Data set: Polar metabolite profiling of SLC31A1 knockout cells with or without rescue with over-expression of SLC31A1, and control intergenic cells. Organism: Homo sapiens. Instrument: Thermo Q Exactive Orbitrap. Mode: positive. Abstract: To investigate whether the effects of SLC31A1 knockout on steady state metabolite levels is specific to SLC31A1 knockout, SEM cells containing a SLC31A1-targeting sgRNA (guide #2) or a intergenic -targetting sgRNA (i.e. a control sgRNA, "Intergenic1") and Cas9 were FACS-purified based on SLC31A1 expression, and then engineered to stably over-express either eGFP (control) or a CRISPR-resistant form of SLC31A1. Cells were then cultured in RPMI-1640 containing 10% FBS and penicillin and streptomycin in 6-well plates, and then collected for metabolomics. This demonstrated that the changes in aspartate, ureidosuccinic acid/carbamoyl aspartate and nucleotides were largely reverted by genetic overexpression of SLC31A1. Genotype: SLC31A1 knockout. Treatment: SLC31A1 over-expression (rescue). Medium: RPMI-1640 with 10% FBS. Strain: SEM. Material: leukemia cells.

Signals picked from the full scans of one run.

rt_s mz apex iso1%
172 87.092 2.6e6 -
172 399.171 2.6e6 -
172 153.113 1.9e6 -
172 313.137 1.6e6 -
172 87.055 1.2e6 -
172 115.087 1.1e6 -
172 128.082 1.0e6 -
172 165.113 1.0e6 -
172 471.204 9.7e5 -
172 259.115 8.6e5 -
172 142.097 8.3e5 -
172 144.077 8.0e5 -
172 109.076 8.0e5 -
172 99.092 7.9e5 -
172 397.156 7.4e5 -
172 342.119 6.7e5 -
172 291.141 5.8e5 -
172 169.061 5.7e5 -
172 315.209 4.6e5 -
172 580.360 3.8e5 -
172 112.112 3.6e5 -
172 200.078 3.4e5 -
174 125.082 3.2e6 -
174 297.061 2.2e6 -
174 315.139 1.9e6 -
174 96.044 1.9e6 -
174 305.207 9.1e5 -
174 319.043 6.2e5 -
174 259.183 5.7e5 -
174 375.285 5.5e5 -
174 630.619 5.0e5 -
174 297.995 4.5e5 -
174 109.101 4.0e5 -
174 156.145 4.0e5 -
174 501.228 3.3e5 -
175 157.061 2.4e6 -
175 240.180 2.2e6 -
175 431.037 1.3e6 26
175 337.210 1.2e6 -
175 268.960 1.2e6 -
175 259.190 1.1e6 -
175 161.082 8.0e5 -
175 568.993 7.7e5 -
175 330.239 7.6e5 -
175 292.106 5.8e5 -
175 203.093 4.2e5 -
175 555.236 3.9e5 -
175 243.207 3.8e5 -
175 213.123 3.5e5 -
177 299.215 2.7e6 -
177 146.165 6.5e5 -
177 324.084 5.0e5 -
177 315.213 4.2e5 -
177 211.144 3.9e5 -
177 217.093 3.9e5 -
177 118.065 3.7e5 -
177 526.222 3.5e5 -
177 400.175 3.3e5 -
179 218.175 2.8e6 -
179 137.071 2.7e6 -
179 159.113 1.3e6 -
179 186.149 1.2e6 -
179 275.048 8.9e5 -
179 89.071 7.1e5 -
179 320.238 4.6e5 -
179 108.056 3.8e5 -
180 137.082 3.9e6 -
180 201.196 3.4e6 12
180 140.082 3.2e6 -
180 158.117 3.2e6 -
180 166.097 3.0e6 -
180 154.097 2.2e6 -
180 152.082 1.9e6 -
180 198.149 1.9e6 -
180 179.093 1.8e6 -
180 359.254 1.7e6 -
180 313.123 1.6e6 -
180 193.108 1.5e6 -
180 175.097 1.4e6 -
180 104.107 1.4e6 -
180 139.098 1.4e6 -
180 220.119 1.3e6 -
180 88.076 1.3e6 -
180 207.124 1.1e6 -
180 164.082 1.1e6 -
180 178.109 1.1e6 -
180 194.104 1.0e6 -
180 148.087 1.0e6 -
180 181.108 1.0e6 -
180 168.113 9.8e5 -
180 169.108 9.1e5 -
180 232.119 9.0e5 -
180 204.159 9.0e5 -
180 208.119 8.3e5 -
180 206.104 8.0e5 -
180 182.092 7.8e5 -
180 178.097 7.5e5 -
180 184.108 7.0e5 -
180 168.077 6.4e5 -
180 214.108 6.2e5 -
180 146.060 6.1e5 -
180 223.119 6.1e5 -
180 194.092 6.1e5 -
180 145.043 6.0e5 -
180 196.108 5.9e5 -
180 235.119 5.9e5 -
180 116.082 5.3e5 -
180 180.077 5.3e5 -
180 329.207 5.2e5 -
180 144.113 5.2e5 -
180 180.113 5.0e5 -
180 183.124 4.8e5 -
180 230.103 4.8e5 -
180 306.242 4.6e5 -
180 283.202 4.4e5 -
180 177.077 4.3e5 -
180 248.113 4.3e5 -
180 315.247 4.1e5 -
180 275.160 4.0e5 -
180 146.117 3.9e5 -
180 108.068 3.7e5 -
180 227.066 3.5e5 -
180 144.138 3.0e5 -
180 102.128 2.9e5 -
182 118.086 2.7e6 -
182 387.171 6.6e5 -
182 141.102 4.8e5 -
182 127.032 4.1e5 -
182 131.118 4.0e5 -
182 152.071 3.7e5 -
182 357.238 3.5e5 -
182 284.934 3.0e5 -
182 421.016 2.7e5 -
183 318.247 9.9e5 -
183 277.220 6.7e5 -
183 292.207 6.7e5 -
183 139.050 6.1e5 -
183 275.196 4.5e5 -
183 248.078 3.4e5 -
183 244.263 2.7e5 -
185 310.049 1.1e6 -
185 123.040 4.7e5 -
187 113.107 2.7e6 -
187 217.155 2.0e6 -
187 194.118 7.7e5 -
187 72.081 5.9e5 -
187 241.155 5.2e5 -
187 328.231 5.2e5 -
187 213.087 4.9e5 -
187 369.238 4.5e5 -
187 257.150 3.7e5 -
187 200.128 2.8e5 -
187 292.227 2.6e5 -
187 140.071 2.4e5 -
188 167.093 1.7e6 -
188 319.186 1.1e6 -
188 299.716 1.0e6 -
188 373.197 9.4e5 -
188 375.213 5.4e5 -
188 349.111 4.8e5 -
188 90.055 4.2e5 -
188 419.016 4.0e5 -
188 308.222 3.9e5 -
188 268.139 3.5e5 -
188 284.197 3.5e5 -
188 431.385 3.3e5 -
188 204.087 3.0e5 -
188 197.128 2.9e5 -
188 406.221 2.5e5 -
188 201.168 2.4e5 -
190 246.170 2.6e6 15
190 188.092 1.5e6 -
190 142.123 1.5e6 -
190 86.060 4.9e5 -
190 190.050 3.6e5 -
190 446.260 3.4e5 -
191 74.096 3.0e6 -
191 327.228 2.4e6 -
191 103.087 2.4e6 -
191 239.175 2.1e6 -
191 170.092 1.4e6 -
191 191.093 1.4e6 -
191 259.238 7.0e5 -
191 115.123 6.9e5 -
191 238.107 5.8e5 -
191 166.086 5.2e5 -
191 255.193 5.2e5 -
191 179.104 4.9e5 -
191 192.087 3.8e5 -
191 224.164 3.7e5 -
191 229.199 3.2e5 -
191 389.265 3.1e5 -
191 360.258 3.1e5 -
191 138.055 3.0e5 -
191 146.081 3.0e5 -
191 119.060 2.9e5 -
191 158.165 2.9e5 -
191 427.280 2.6e5 -
193 173.092 2.3e6 -
193 278.211 2.1e6 -
193 177.131 1.6e6 -
193 299.306 1.1e6 -
193 324.065 9.4e5 -
193 331.223 9.3e5 -
193 355.063 8.6e5 -
193 120.065 8.0e5 -
193 385.169 7.3e5 -
193 187.180 6.6e5 -
193 247.094 5.5e5 -
193 152.047 3.9e5 -
193 250.192 3.5e5 -
193 259.166 3.3e5 -
193 419.316 3.0e5 -
193 331.147 2.5e5 -
193 310.068 2.3e5 -
195 405.260 8.0e5 -
195 229.155 5.2e5 -
195 248.135 5.1e5 -
195 405.720 4.9e5 -
195 333.163 4.3e5 -
195 417.196 4.0e5 -
195 250.093 3.7e5 -
195 529.235 3.7e5 -
195 289.176 2.4e5 -
196 315.192 6.4e5 -
196 387.250 3.3e5 -
196 305.234 2.5e5 -
196 511.210 2.4e5 -
198 130.086 3.8e6 7
198 439.178 4.5e5 -
198 164.067 4.3e5 -
198 142.620 3.7e5 -
198 325.210 3.0e5 -
198 339.072 2.6e5 -
199 148.097 3.2e6 -
199 103.087 2.8e6 -
199 114.074 2.6e6 -
199 171.149 6.8e5 -
199 125.599 6.5e5 -
199 279.215 3.9e5 -
199 132.607 3.7e5 -
199 137.090 3.5e5 -
199 177.633 3.5e5 -
199 473.345 3.5e5 -
199 114.068 3.5e5 -
199 113.067 3.0e5 -
199 504.888 2.9e5 -
199 300.309 2.6e5 -
199 112.051 2.5e5 -
199 373.235 2.3e5 -
201 253.128 1.8e6 -
201 282.191 7.4e5 -
201 247.202 5.7e5 -
201 188.128 5.6e5 -
201 233.915 3.8e5 -
201 187.108 3.3e5 -
201 298.093 3.2e5 -
201 336.311 2.8e5 -
201 183.113 2.6e5 -
201 124.112 2.6e5 -
201 172.097 2.4e5 -
203 187.071 2.2e6 -
203 292.175 4.5e5 -
203 334.150 4.0e5 -
203 611.438 3.5e5 -
203 196.155 3.4e5 -
203 446.286 3.3e5 -
203 189.073 2.9e5 -
203 769.558 2.9e5 -
203 294.206 2.7e5 -
204 355.145 1.5e6 -
204 270.155 1.2e6 -
204 142.050 9.4e5 -
204 287.197 8.9e5 -
204 245.222 4.3e5 -
204 285.199 3.8e5 -
204 392.288 2.7e5 -
204 416.249 2.6e5 -
204 271.112 2.5e5 -
206 200.164 2.0e6 10
206 126.103 1.8e6 -
206 149.071 1.0e6 -
206 184.139 1.0e6 -
206 259.129 9.5e5 -
206 327.048 9.4e5 -
206 153.113 8.8e5 -
206 314.220 5.7e5 -
206 630.619 3.0e5 -
206 275.110 3.0e5 -
206 120.056 2.6e5 -
206 228.159 2.6e5 -
206 264.196 2.5e5 -
206 243.098 2.4e5 -
207 283.112 9.2e5 -
207 472.916 7.4e5 -
207 211.080 6.2e5 -
207 346.079 6.2e5 -
207 234.077 5.2e5 -
207 290.991 3.2e5 -
207 313.176 2.9e5 -
209 204.123 2.9e6 10
209 253.035 1.5e6 -
209 221.103 1.3e6 -
209 301.137 9.0e5 -
209 161.092 7.8e5 -
209 173.078 7.4e5 -
209 116.071 7.1e5 -
209 144.065 6.0e5 -
209 199.071 5.8e5 -
209 166.107 5.0e5 -
209 261.130 4.7e5 -
209 168.123 4.6e5 -
209 400.209 4.6e5 -
209 639.025 4.5e5 -
209 285.181 3.9e5 -
209 445.202 3.6e5 -
209 87.044 2.9e5 -
209 189.123 2.6e5 -
211 275.017 1.4e6 -
211 134.081 8.3e5 -
211 131.070 5.1e5 -
211 157.043 3.6e5 -
211 393.066 3.3e5 -
211 106.086 3.2e5 -
211 272.110 2.2e5 -
212 167.081 1.1e6 -
212 211.140 7.8e5 -
212 175.054 6.8e5 -
212 72.044 4.3e5 -
212 128.107 4.1e5 -
212 193.134 3.8e5 -
212 226.119 2.7e5 -
214 104.071 2.3e6 -
214 163.098 2.0e6 -
214 149.082 1.7e6 -
214 271.274 1.5e6 21
214 175.098 1.4e6 -
214 217.119 1.4e6 -
214 209.102 1.4e6 -
214 123.066 1.2e6 -
214 139.098 1.2e6 -
214 150.103 1.1e6 -
214 155.093 1.1e6 -
214 165.113 1.0e6 -
214 138.103 1.0e6 -
214 148.087 1.0e6 -
214 177.113 9.8e5 -
214 153.066 9.7e5 -
214 138.066 9.7e5 -
214 178.109 9.3e5 -
214 164.093 9.2e5 -
214 194.103 8.9e5 -
214 156.077 8.8e5 -
214 165.077 8.6e5 -
214 205.108 8.5e5 -
214 169.108 8.0e5 -
214 229.119 7.8e5 -
214 176.093 7.8e5 -
214 216.124 7.6e5 -
214 189.113 7.0e5 -
214 430.255 6.3e5 -
214 244.119 6.2e5 -
214 192.124 6.1e5 -
214 134.071 6.0e5 -
214 195.088 5.5e5 -
214 241.119 5.2e5 -
214 336.215 5.1e5 -
214 247.130 4.9e5 -
214 227.103 4.8e5 -
214 273.145 4.6e5 -
214 271.130 4.6e5 -
214 231.098 4.5e5 -
214 246.135 4.4e5 -
214 231.135 4.3e5 -
214 228.124 4.3e5 -
214 153.077 4.3e5 -
214 113.090 4.2e5 -
214 230.139 4.2e5 -
214 328.152 4.1e5 -
214 113.082 4.1e5 -
214 108.056 4.0e5 -
214 212.103 3.9e5 -
214 233.114 3.8e5 -
214 315.088 3.5e5 -
214 268.154 3.4e5 -
214 258.135 3.3e5 -
214 226.129 3.1e5 -
214 123.040 3.0e5 -
214 806.569 3.0e5 -
214 139.073 2.9e5 -
214 184.133 2.7e5 -
214 242.139 2.5e5 -
215 97.076 3.7e6 -
215 206.103 9.1e5 -
215 141.077 6.8e5 -
215 129.102 5.7e5 -
215 222.135 5.1e5 -
215 144.113 4.7e5 -
215 219.124 4.0e5 -
215 274.140 3.1e5 -
